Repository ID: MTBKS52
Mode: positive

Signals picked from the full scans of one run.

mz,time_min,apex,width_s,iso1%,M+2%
139.964,0.62,1.0e1,3,-,-
112.114,0.66,1.1e1,3,-,-
452.896,0.70,5.1e1,3,-,-
446.821,0.70,3.6e1,4,-,-
451.906,0.70,3.6e1,3,-,-
115.987,0.70,2.6e1,2,-,-
117.948,0.70,2.3e1,4,-,-
985.804,0.70,1.5e1,3,-,-
386.919,0.71,5.8e1,3,-,-
231.923,0.71,5.8e1,5,-,-
411.919,0.71,5.7e1,3,-,-
100.026,0.71,5.6e1,3,-,-
557.846,0.71,4.3e1,3,-,-
110.265,0.71,3.5e1,3,-,-
481.850,0.71,3.2e1,3,-,-
453.895,0.71,2.8e1,4,-,-
783.805,0.71,2.6e1,3,-,-
484.859,0.71,2.6e1,3,-,-
470.913,0.71,2.0e1,3,-,-
336.927,0.71,1.7e1,2,-,-
143.956,0.71,1.4e1,4,-,-
445.830,0.72,5.9e1,2,-,-
610.879,0.72,5.7e1,3,-,-
754.848,0.72,4.5e1,3,-,-
256.944,0.72,4.4e1,4,-,-
614.872,0.72,4.4e1,3,-,-
611.887,0.72,3.9e1,2,-,-
216.915,0.72,2.5e1,3,-,-
569.832,0.72,2.4e1,2,-,-
600.816,0.72,2.3e1,3,-,-
725.851,0.72,1.9e1,3,-,-
468.899,0.72,1.3e1,4,-,-
441.876,0.73,4.5e1,4,-,-
105.004,0.73,4.3e1,5,-,-
133.001,0.73,3.5e1,3,-,-
368.875,0.73,3.4e1,3,-,-
245.865,0.73,1.7e1,4,-,-
482.849,0.74,3.1e1,4,-,-
149.955,0.74,2.9e1,4,-,-
327.897,0.74,2.4e1,3,-,-
1385.324,0.78,4.8e1,3,-,-
921.559,0.78,3.9e1,2,-,-
1085.458,0.79,5.1e1,3,-,-
210.888,0.79,5.1e1,3,-,-
960.486,0.80,5.6e1,2,-,-
298.993,0.84,2.3e1,5,-,-
149.065,0.86,5.8e1,3,-,-
300.064,0.86,2.9e1,4,-,-
262.104,0.87,3.8e1,3,-,-
277.032,0.90,3.0e1,3,-,-
264.024,0.92,4.2e1,5,-,-
1227.368,0.94,4.4e1,3,-,-
546.132,0.94,3.7e1,4,-,-
713.203,0.94,3.0e1,4,-,-
157.015,0.94,2.0e1,6,-,-
143.036,0.94,1.5e1,7,-,-
115.040,0.95,3.9e1,4,-,-
770.734,0.95,3.7e1,2,-,-
1054.307,0.95,3.3e1,3,-,-
1407.910,0.95,3.3e1,3,223,-
883.746,0.95,3.2e1,3,-,-
886.240,0.95,2.5e1,3,-,-
337.088,0.96,5.9e1,3,-,-
618.234,0.96,5.4e1,3,-,-
279.045,0.96,5.3e1,3,-,-
381.550,0.96,4.4e1,3,-,-
1038.332,0.96,3.9e1,3,-,-
541.641,0.96,3.7e1,2,-,-
1579.962,0.96,3.6e1,3,-,-
366.117,0.96,1.9e1,6,-,-
558.083,0.96,4.9e1,6,-,-
414.045,0.96,3.3e1,5,-,-
106.051,0.96,3.2e1,8,-,-
1139.240,0.97,4.9e1,3,-,-
799.117,0.97,4.4e1,4,-,-
836.121,0.97,3.7e1,4,-,-
322.084,0.97,3.6e1,7,-,-
294.006,0.97,2.3e1,5,-,-
643.167,0.98,5.4e1,6,-,-
1201.228,0.98,5.3e1,5,-,-
775.135,0.99,4.0e1,4,-,-
553.059,0.99,3.0e1,4,-,-
354.101,0.99,2.6e1,6,-,-
839.122,0.99,1.8e1,6,-,-
1551.299,0.99,1.6e1,3,-,-
457.013,1.00,3.1e1,4,-,-
509.021,1.00,1.9e1,4,-,-
807.165,1.00,1.3e1,7,-,-
776.109,1.01,5.6e1,5,-,-
897.094,1.01,1.5e1,5,-,-
774.111,1.01,1.4e1,5,-,-
499.102,1.01,2.4e1,5,-,-
875.081,1.01,2.0e1,5,-,-
777.138,1.02,2.5e1,3,-,-
448.161,1.02,2.2e1,4,-,-
102.055,1.02,1.9e1,5,-,-
526.144,1.02,1.0e1,3,-,-
1066.326,1.03,1.4e1,3,-,-
275.993,1.05,5.4e1,13,-,-
369.898,1.05,7.7e0,5,-,-
433.016,1.06,2.8e1,5,-,-
128.042,1.06,7.9e0,4,-,-
131.043,1.07,1.0e1,4,-,-
495.011,1.07,3.6e1,10,-,-
264.024,1.07,2.1e1,4,-,-
115.038,1.07,2.0e1,6,-,-
128.955,1.07,9.1e0,4,-,-
875.055,1.08,9.1e0,5,-,-
116.036,1.08,9.1e0,10,-,-
233.982,1.08,8.1e0,4,-,-
147.075,1.09,3.9e1,9,-,-
157.013,1.09,2.2e1,11,-,-
145.051,1.09,1.9e1,4,-,-
205.953,1.10,2.2e1,5,-,-
553.045,1.10,8.1e0,4,-,-
157.007,1.11,1.5e1,5,-,-
324.019,1.12,2.0e1,6,-,-
175.126,1.12,1.1e1,5,-,-
543.131,1.12,3.2e1,4,-,-
261.034,1.12,1.8e1,4,-,-
602.073,1.13,8.1e0,4,-,-
205.957,1.14,1.8e1,5,-,-
320.138,1.14,8.1e0,3,-,-
106.056,1.14,8.1e0,6,-,-
231.972,1.15,1.4e1,3,-,-
134.041,1.15,1.4e1,3,-,-
129.024,1.15,1.2e1,5,-,-
285.907,1.15,9.7e0,3,-,-
322.087,1.16,1.7e1,4,-,-
175.112,1.16,9.1e0,4,-,-
115.038,1.17,1.7e1,7,-,-
114.971,1.17,9.0e0,3,-,-
113.965,1.19,2.4e1,19,-,-
129.019,1.19,1.1e1,4,-,-
325.041,1.20,5.5e1,3,-,-
161.046,1.20,8.1e0,7,-,-
362.993,1.21,2.8e1,6,-,-
169.014,1.22,3.3e1,8,-,-
348.075,1.22,1.0e1,3,-,-
128.951,1.23,1.7e1,9,-,-
397.033,1.23,1.6e1,5,-,-
490.185,1.23,1.1e1,5,-,-
244.982,1.23,8.2e0,4,-,-
365.111,1.23,2.2e1,6,-,-
157.011,1.24,2.0e1,4,-,-
439.020,1.24,8.1e0,4,-,-
158.959,1.25,1.8e1,3,-,-
125.023,1.25,1.2e1,9,-,-
130.967,1.27,1.6e1,6,-,-
383.073,1.28,3.7e1,3,-,-
396.039,1.28,2.7e1,7,-,-
543.106,1.29,2.2e1,5,-,-
148.061,1.29,4.1e1,4,-,-
460.190,1.30,3.5e1,2,-,-
115.040,1.31,2.2e1,5,-,-
145.965,1.31,1.6e1,4,-,-
391.151,1.31,1.2e1,3,-,-
171.026,1.31,9.1e0,6,-,-
120.063,1.31,7.1e0,5,-,-
127.039,1.32,3.0e1,6,-,-
233.115,1.32,2.7e1,2,-,-
147.075,1.32,1.9e1,7,-,-
109.032,1.32,1.5e1,3,-,-
243.983,1.32,7.5e0,6,-,-
189.036,1.33,2.1e1,5,-,-
503.204,1.33,1.8e1,4,-,-
116.069,1.33,1.4e1,3,-,-
397.038,1.33,1.3e1,5,-,-
102.055,1.34,1.4e1,4,-,-
124.041,1.34,4.4e1,3,-,-
320.151,1.35,7.8e0,3,-,-
495.004,1.36,7.8e0,5,-,-
443.970,1.36,7.7e0,4,-,-
301.942,1.37,1.4e1,4,-,-
143.961,1.37,1.2e1,4,-,-
263.022,1.38,3.4e1,2,-,-
148.065,1.38,3.4e1,5,-,-
143.034,1.38,2.4e1,4,-,-
127.043,1.38,1.8e1,4,-,-
113.027,1.39,1.2e1,4,-,-
433.972,1.40,9.1e0,4,-,-
158.965,1.40,2.1e1,9,-,-
241.983,1.40,7.1e0,3,-,-
128.952,1.41,2.0e1,3,-,-
246.983,1.41,1.4e1,5,-,-
104.054,1.43,5.1e1,5,-,-
141.961,1.44,4.0e1,12,-,-
269.969,1.44,1.6e1,3,-,-
186.953,1.44,9.1e0,5,-,-
364.064,1.46,1.5e1,5,-,-
145.048,1.46,9.1e0,4,-,-
187.023,1.47,1.6e1,4,-,-
308.084,1.47,1.1e1,6,-,-
320.140,1.48,3.7e1,3,-,-
148.062,1.48,3.2e1,12,-,-
227.013,1.48,2.6e1,4,-,-
461.971,1.49,4.8e1,5,-,-
222.063,1.50,5.1e1,5,-,-
125.024,1.50,4.4e1,7,-,-
256.131,1.50,8.1e0,4,-,-
462.982,1.51,5.5e1,5,-,-
405.978,1.51,3.9e1,3,-,-
227.018,1.51,3.9e1,4,-,-
247.131,1.51,2.1e1,3,-,-
428.040,1.51,2.1e1,4,-,-
141.018,1.51,5.3e1,4,-,-
143.035,1.51,4.9e1,7,-,-
222.059,1.51,4.7e1,6,-,-
421.016,1.51,2.4e1,6,-,-
123.009,1.51,1.9e1,6,-,-
201.036,1.51,1.4e1,4,-,-
123.054,1.51,1.2e1,6,-,-
263.009,1.51,9.1e0,4,-,-
403.984,1.52,8.7e0,5,-,-
450.975,1.53,3.8e1,4,-,-
175.026,1.53,1.7e1,4,-,-
409.023,1.54,3.9e1,4,-,-
227.014,1.54,2.8e1,3,-,-
440.983,1.54,2.7e1,4,-,-
382.014,1.54,1.4e1,3,-,-
102.091,1.54,1.3e1,5,-,-
485.015,1.54,1.3e1,6,-,-
185.006,1.55,4.3e1,10,-,-
263.958,1.55,2.6e1,4,-,-
189.119,1.55,1.7e1,6,-,-
486.014,1.55,7.1e0,4,-,-
483.010,1.56,3.0e1,3,-,-
589.056,1.56,2.2e1,5,-,-
201.043,1.56,4.9e1,3,-,-
147.028,1.56,2.4e1,4,-,-
173.043,1.57,2.4e1,3,-,-
591.060,1.57,1.2e1,3,-,-
392.986,1.58,8.1e0,4,-,-
147.078,1.59,1.7e1,7,-,-
201.040,1.61,5.5e1,4,-,-
109.028,1.61,2.0e1,5,-,-
406.149,1.61,1.3e1,7,-,-
158.000,1.61,1.1e1,3,-,-
259.038,1.62,1.1e1,3,-,-
114.970,1.62,1.0e1,5,-,-
322.082,1.64,2.0e1,6,-,-
189.035,1.65,1.1e1,11,-,-
544.127,1.67,3.9e1,5,-,-
326.965,1.67,9.1e0,3,-,-
143.962,1.68,1.8e1,12,-,-
106.045,1.68,8.1e0,5,-,-
157.031,1.68,7.1e0,4,-,-
128.952,1.69,2.2e1,2,-,-
102.091,1.69,9.1e0,5,-,-
117.018,1.69,8.1e0,4,-,-
363.551,1.70,1.3e1,3,-,-
106.052,1.71,9.8e0,4,-,-
727.082,1.71,8.6e0,3,-,-
544.138,1.72,4.6e1,5,-,-
568.127,1.72,4.1e1,6,-,-
726.101,1.72,1.7e1,5,-,-
281.058,1.72,8.1e0,4,-,-
228.970,1.73,4.4e1,6,-,-
348.064,1.73,3.8e1,4,-,-
256.126,1.73,2.3e1,4,-,-
129.018,1.73,1.3e1,4,-,-
120.070,1.73,1.2e1,4,-,-
115.041,1.73,9.1e0,6,-,-
130.010,1.74,8.3e0,3,-,-
127.036,1.75,1.9e1,6,-,-
157.010,1.75,1.1e1,8,-,-
158.012,1.75,1.0e1,5,-,-
102.093,1.76,9.8e0,6,-,-
127.039,1.78,2.6e1,5,-,-
229.158,1.78,3.1e1,5,-,-
155.031,1.78,1.9e1,7,-,-
158.965,1.79,5.0e1,12,-,-
130.967,1.79,2.9e1,21,-,-
102.055,1.79,8.1e0,4,-,-
674.181,1.80,1.2e1,4,-,-
696.074,1.81,5.8e1,4,-,-
313.576,1.81,2.4e1,4,-,-
172.065,1.82,2.4e1,5,-,-
102.096,1.84,1.3e1,6,-,-
115.042,1.84,1.2e1,6,-,-
114.057,1.84,1.0e1,3,-,-
241.151,1.85,1.9e1,4,-,-
114.033,1.85,1.1e1,3,-,-
283.133,1.87,1.3e1,6,-,-
115.966,1.87,7.1e0,2,-,-
119.050,1.88,3.9e1,4,-,-
229.154,1.88,3.9e1,6,-,-
205.031,1.88,1.9e1,5,-,-
535.169,1.88,1.1e1,3,-,-
666.072,1.89,2.8e1,4,-,-
152.057,1.89,4.2e1,3,-,-
355.077,1.89,2.9e1,4,-,-
213.122,1.89,1.8e1,4,-,-
290.977,1.90,2.8e1,3,-,-
219.135,1.90,2.7e1,5,-,-
145.050,1.90,7.1e0,5,-,-
247.130,1.92,4.4e1,2,-,-
430.161,1.92,1.8e1,3,-,-
113.965,1.93,3.7e1,13,-,-
241.156,1.93,2.6e1,12,-,-
158.008,1.93,1.1e1,5,-,-
189.127,1.94,3.5e1,5,-,-
205.035,1.94,2.0e1,3,-,-
102.090,1.94,1.1e1,5,-,-
252.075,1.96,5.2e1,3,-,-
121.067,1.99,4.9e1,3,-,-
322.088,1.99,1.9e1,4,-,-
186.962,2.00,1.3e1,3,-,-
130.052,2.01,9.7e0,4,-,-
115.007,2.02,8.1e0,2,-,-
161.011,2.03,4.5e1,4,-,-
229.152,2.03,3.0e1,3,-,-
145.933,2.03,1.4e1,3,-,-
117.939,2.04,1.2e1,5,-,-
116.067,2.05,1.4e1,7,-,-
193.124,2.05,9.1e0,4,-,-
134.102,2.06,1.0e1,3,-,-
186.075,2.08,2.0e1,3,-,-
114.969,2.08,1.0e1,6,-,-
128.954,2.10,3.1e1,8,-,-
322.085,2.11,1.6e1,5,-,-
375.207,2.11,1.0e1,4,-,-
202.954,2.11,1.0e1,7,-,-
201.126,2.12,1.0e1,4,-,-
189.964,2.12,9.1e0,4,-,-
153.019,2.13,4.3e1,5,-,-
215.136,2.13,1.1e1,4,-,-
186.954,2.14,1.7e1,6,-,-
159.961,2.15,9.0e0,6,-,-
333.176,2.16,1.3e1,4,-,-
130.050,2.16,8.6e0,4,-,-
102.011,2.17,9.1e0,7,-,-
304.160,2.17,8.1e0,5,-,-
113.965,2.18,5.9e1,32,-,-
478.099,2.18,3.4e1,3,-,-
142.966,2.19,7.1e0,5,-,-
114.972,2.20,1.1e1,5,-,-
130.006,2.21,1.0e1,12,-,-
221.093,2.22,1.8e1,3,-,-
186.958,2.22,2.1e1,4,-,-
111.022,2.23,1.3e1,10,-,-
128.951,2.24,4.4e1,25,-,-
179.070,2.26,1.4e1,4,-,-
127.039,2.27,9.1e0,7,-,-
159.969,2.27,7.1e0,3,-,-
206.105,2.28,2.2e1,3,-,-
345.923,2.28,9.1e0,6,-,-
182.089,2.30,1.2e1,2,-,-
538.129,2.32,2.7e1,5,-,-
100.504,2.32,8.1e0,4,-,-
186.961,2.33,2.0e1,5,-,-
139.028,2.33,1.0e1,5,-,-
189.123,2.33,5.6e1,2,-,-
141.960,2.33,4.8e1,14,-,-
130.968,2.33,4.6e1,85,-,-
286.147,2.34,2.0e1,4,-,-
112.957,2.35,1.0e1,5,-,-
148.061,2.35,8.1e0,4,-,-
102.092,2.37,1.5e1,6,-,-
130.005,2.37,1.1e1,9,-,-
143.963,2.37,7.1e0,4,-,-
335.084,2.37,7.1e0,3,-,-
158.004,2.38,2.5e1,6,-,-
102.088,2.39,1.1e1,4,-,-
217.155,2.40,4.8e1,3,-,-
111.020,2.41,2.1e1,3,-,-
115.970,2.42,1.0e1,4,-,-
117.937,2.42,9.0e0,11,-,-
336.055,2.43,3.7e1,3,-,-
306.115,2.44,1.0e1,5,-,-
130.055,2.44,8.1e0,6,-,-
169.047,2.45,2.3e1,3,-,-
138.056,2.47,4.5e1,3,-,-
443.166,2.49,1.4e1,4,-,-
115.963,2.49,9.1e0,4,-,-
110.019,2.52,8.2e0,3,-,-
157.999,2.54,2.6e1,8,-,-
295.095,2.54,1.0e1,3,-,-
141.958,2.55,5.0e1,5,-,-
131.050,2.56,5.6e1,3,-,-
322.213,2.56,9.4e0,3,-,-
128.950,2.59,3.1e1,5,-,-
100.073,2.59,1.1e1,3,-,-
159.966,2.59,9.1e0,4,-,-
135.062,2.59,8.1e0,3,-,-
171.032,2.60,4.4e1,2,-,-
117.937,2.60,1.4e1,2,-,-
111.982,2.60,1.1e1,5,-,-
745.362,2.60,1.8e1,4,-,-
171.992,2.60,1.1e1,4,-,-
102.093,2.61,9.1e0,5,-,-
435.094,2.61,8.4e0,3,-,-
130.064,2.61,8.1e0,2,-,-
115.967,2.62,1.5e1,2,-,-
143.121,2.62,1.0e1,2,-,-
158.005,2.63,2.4e1,8,-,-
186.958,2.63,2.1e1,6,-,-
100.509,2.63,8.1e0,13,-,-
215.145,2.64,9.1e0,6,-,-
130.012,2.65,1.0e1,8,-,-
